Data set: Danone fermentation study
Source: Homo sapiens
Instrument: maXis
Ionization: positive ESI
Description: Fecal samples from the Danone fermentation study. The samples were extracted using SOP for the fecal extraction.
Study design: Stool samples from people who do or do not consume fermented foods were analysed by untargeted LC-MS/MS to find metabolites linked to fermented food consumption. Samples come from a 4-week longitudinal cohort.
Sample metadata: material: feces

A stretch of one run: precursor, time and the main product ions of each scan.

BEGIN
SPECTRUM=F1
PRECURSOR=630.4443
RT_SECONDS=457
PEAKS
186.1251 <999>
117.0901 <732>
244.1605 <396>
233.1703 <379>
627.4381 <327>
533.3650 <258>
99.0793 <250>
115.0770 <250>
489.3475 <241>
628.4586 <237>
END

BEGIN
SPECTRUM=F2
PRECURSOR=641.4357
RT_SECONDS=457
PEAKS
641.4384 <999>
325.2029 <129>
175.1320 <121>
639.4470 <115>
638.5090 <89>
638.9608 <87>
101.0700 <76>
337.1029 <73>
639.4077 <73>
117.0904 <71>
END

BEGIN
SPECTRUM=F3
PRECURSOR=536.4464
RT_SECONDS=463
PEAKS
536.4471 <999>
534.3425 <84>
533.3861 <81>
282.2802 <70>
447.2077 <64>
534.4350 <62>
335.2225 <48>
81.0712 <47>
125.1015 <47>
433.2134 <41>
END

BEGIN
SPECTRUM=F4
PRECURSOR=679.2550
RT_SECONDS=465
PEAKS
365.1367 <999>
337.1058 <543>
366.1362 <236>
677.4294 <84>
338.1126 <67>
367.1476 <45>
675.4767 <42>
233.0802 <38>
642.3812 <28>
338.0790 <26>
END

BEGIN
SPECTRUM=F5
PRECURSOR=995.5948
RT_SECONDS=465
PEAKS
995.6014 <999>
993.6245 <106>
992.5875 <71>
533.3713 <69>
857.5259 <69>
523.3554 <65>
407.1547 <51>
651.4701 <50>
993.7184 <50>
317.3674 <49>
END

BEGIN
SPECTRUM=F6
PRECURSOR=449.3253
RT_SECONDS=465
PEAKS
449.3249 <999>
447.3391 <119>
447.2944 <114>
413.3559 <97>
159.1140 <68>
227.1113 <61>
209.0827 <56>
167.0670 <53>
252.9512 <53>
231.1403 <48>
END

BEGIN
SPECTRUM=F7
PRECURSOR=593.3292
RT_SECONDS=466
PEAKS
593.3328 <999>
591.3319 <153>
537.2666 <130>
243.1642 <105>
310.3244 <102>
161.1269 <97>
590.4238 <95>
591.4122 <92>
262.1420 <89>
175.1290 <87>
END

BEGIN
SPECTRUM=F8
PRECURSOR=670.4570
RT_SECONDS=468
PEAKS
670.4587 <999>
667.5126 <178>
668.5169 <123>
667.9881 <99>
244.1729 <94>
117.0899 <70>
175.1342 <54>
233.1779 <54>
365.1405 <53>
667.3569 <45>
END

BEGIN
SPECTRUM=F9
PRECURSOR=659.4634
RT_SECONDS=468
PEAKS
117.0913 <999>
175.1331 <934>
244.1661 <387>
233.1767 <370>
273.1874 <267>
81.0309 <250>
176.1369 <226>
186.1227 <215>
99.0818 <174>
371.2312 <161>
END

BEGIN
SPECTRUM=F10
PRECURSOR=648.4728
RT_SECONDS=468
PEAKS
337.1034 <999>
175.1313 <182>
338.1092 <155>
117.0923 <106>
204.1546 <54>
339.1161 <44>
233.1768 <43>
641.9106 <37>
645.4764 <35>
118.0940 <29>
END

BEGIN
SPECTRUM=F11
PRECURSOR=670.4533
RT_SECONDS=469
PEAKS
670.4567 <999>
667.5109 <223>
668.5132 <161>
667.9723 <115>
175.1321 <111>
244.1671 <89>
117.0913 <59>
659.9662 <59>
429.2890 <53>
668.4714 <47>
END

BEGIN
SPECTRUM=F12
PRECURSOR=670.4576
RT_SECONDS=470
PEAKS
670.4581 <999>
667.5129 <178>
668.5081 <139>
667.9852 <105>
117.0899 <92>
186.1232 <60>
659.9666 <57>
175.1341 <53>
667.4385 <47>
233.1764 <40>
END

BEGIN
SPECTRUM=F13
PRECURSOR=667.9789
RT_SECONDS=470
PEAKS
665.4372 <999>
667.9802 <488>
666.4462 <425>
186.1267 <418>
665.5219 <395>
659.4677 <358>
117.0915 <339>
233.1778 <336>
244.1677 <280>
175.1327 <272>
END

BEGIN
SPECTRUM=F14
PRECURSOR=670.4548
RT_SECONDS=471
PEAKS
670.4555 <999>
667.5119 <176>
668.5164 <137>
101.0728 <119>
668.4703 <110>
117.0928 <108>
667.9819 <72>
667.4547 <70>
505.3397 <68>
175.1300 <62>
END

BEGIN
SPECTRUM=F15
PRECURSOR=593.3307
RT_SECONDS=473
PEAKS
593.3344 <999>
591.4184 <169>
337.1008 <163>
121.1021 <137>
537.2678 <127>
161.0182 <116>
171.1179 <113>
111.0825 <111>
519.2512 <103>
590.4276 <103>
END

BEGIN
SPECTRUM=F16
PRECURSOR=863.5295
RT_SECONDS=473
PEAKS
863.5215 <999>
861.6157 <74>
859.5596 <60>
435.2711 <59>
445.3143 <50>
860.5784 <50>
591.2827 <48>
117.0921 <45>
233.1518 <39>
108.0868 <38>
END

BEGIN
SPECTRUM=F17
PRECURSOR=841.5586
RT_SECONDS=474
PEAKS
839.5842 <999>
401.2883 <974>
837.5825 <936>
118.0844 <812>
489.3428 <799>
445.3173 <699>
339.2492 <637>
838.7164 <624>
366.1334 <574>
367.1128 <549>
END

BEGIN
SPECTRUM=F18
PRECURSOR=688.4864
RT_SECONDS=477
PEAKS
117.0893 <999>
244.1632 <690>
215.1445 <679>
685.4843 <510>
176.1335 <449>
99.0802 <376>
303.2144 <269>
487.3291 <258>
175.1360 <241>
686.4825 <241>
END

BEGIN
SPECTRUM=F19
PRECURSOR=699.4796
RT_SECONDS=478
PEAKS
699.4749 <999>
117.0925 <172>
215.1479 <121>
697.5177 <109>
697.0118 <101>
697.4753 <91>
175.1314 <80>
697.4449 <62>
688.4768 <50>
186.1255 <49>
END

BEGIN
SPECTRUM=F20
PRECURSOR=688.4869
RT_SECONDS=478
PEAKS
117.0897 <999>
244.1682 <312>
175.1331 <300>
233.1717 <277>
685.4553 <256>
186.1212 <210>
497.2744 <192>
176.1411 <157>
273.1797 <149>
371.2522 <140>
END

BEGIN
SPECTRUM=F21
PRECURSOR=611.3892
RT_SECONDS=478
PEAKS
611.3918 <999>
87.0448 <331>
609.4229 <179>
258.1656 <79>
608.9004 <74>
596.4959 <59>
110.1058 <56>
270.2058 <56>
536.2772 <56>
319.2380 <50>
END

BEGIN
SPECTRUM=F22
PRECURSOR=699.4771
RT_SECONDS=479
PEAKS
699.4754 <999>
697.0128 <156>
117.0902 <129>
697.5055 <123>
175.1340 <97>
186.1226 <97>
679.4659 <72>
215.1440 <65>
459.3289 <54>
688.4932 <54>
END

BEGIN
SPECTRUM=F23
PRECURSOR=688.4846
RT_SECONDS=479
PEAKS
117.0895 <999>
233.1740 <865>
175.1309 <817>
685.4749 <302>
215.1468 <285>
291.2162 <275>
244.1677 <227>
357.2783 <213>
603.4114 <206>
447.2962 <199>
END

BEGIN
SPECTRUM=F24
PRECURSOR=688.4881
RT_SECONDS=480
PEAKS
117.0923 <999>
175.1334 <895>
186.1216 <577>
244.1659 <537>
233.1758 <491>
215.1549 <458>
81.0312 <303>
99.0805 <238>
215.1288 <227>
349.2543 <224>
END

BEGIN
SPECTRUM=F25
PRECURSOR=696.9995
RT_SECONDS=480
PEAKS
696.9988 <999>
117.0928 <537>
175.1354 <247>
233.1738 <244>
695.4633 <194>
694.4989 <188>
302.2272 <166>
389.2539 <148>
215.1438 <145>
244.1722 <136>
END

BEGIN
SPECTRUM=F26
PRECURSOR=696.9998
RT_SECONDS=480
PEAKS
696.9991 <999>
273.1817 <795>
117.0928 <759>
302.2118 <503>
99.0797 <481>
688.9960 <481>
694.4807 <460>
244.1618 <438>
621.4170 <423>
693.4717 <394>
END

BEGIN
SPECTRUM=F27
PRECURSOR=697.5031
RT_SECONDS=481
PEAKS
697.5087 <999>
117.0910 <790>
186.1256 <660>
389.2578 <548>
337.1006 <516>
233.1768 <496>
215.1446 <450>
695.5204 <450>
311.2913 <411>
273.7093 <359>
END

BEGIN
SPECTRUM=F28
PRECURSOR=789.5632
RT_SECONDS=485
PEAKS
789.5651 <999>
397.2621 <100>
101.0693 <75>
273.7556 <73>
398.2763 <72>
415.2872 <70>
184.0771 <58>
463.3510 <53>
261.1097 <52>
747.4896 <51>
END

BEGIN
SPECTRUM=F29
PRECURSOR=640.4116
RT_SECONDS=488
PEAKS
640.4092 <999>
638.4366 <258>
87.0464 <224>
637.9365 <141>
337.1112 <88>
325.1972 <85>
637.8859 <75>
637.3899 <69>
229.1423 <58>
145.0884 <54>
END

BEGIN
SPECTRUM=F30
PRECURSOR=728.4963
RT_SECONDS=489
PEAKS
728.4981 <999>
726.5237 <126>
724.6090 <117>
117.0913 <108>
726.0131 <98>
725.6163 <64>
233.1736 <44>
724.9861 <43>
726.6135 <39>
175.1322 <34>
END
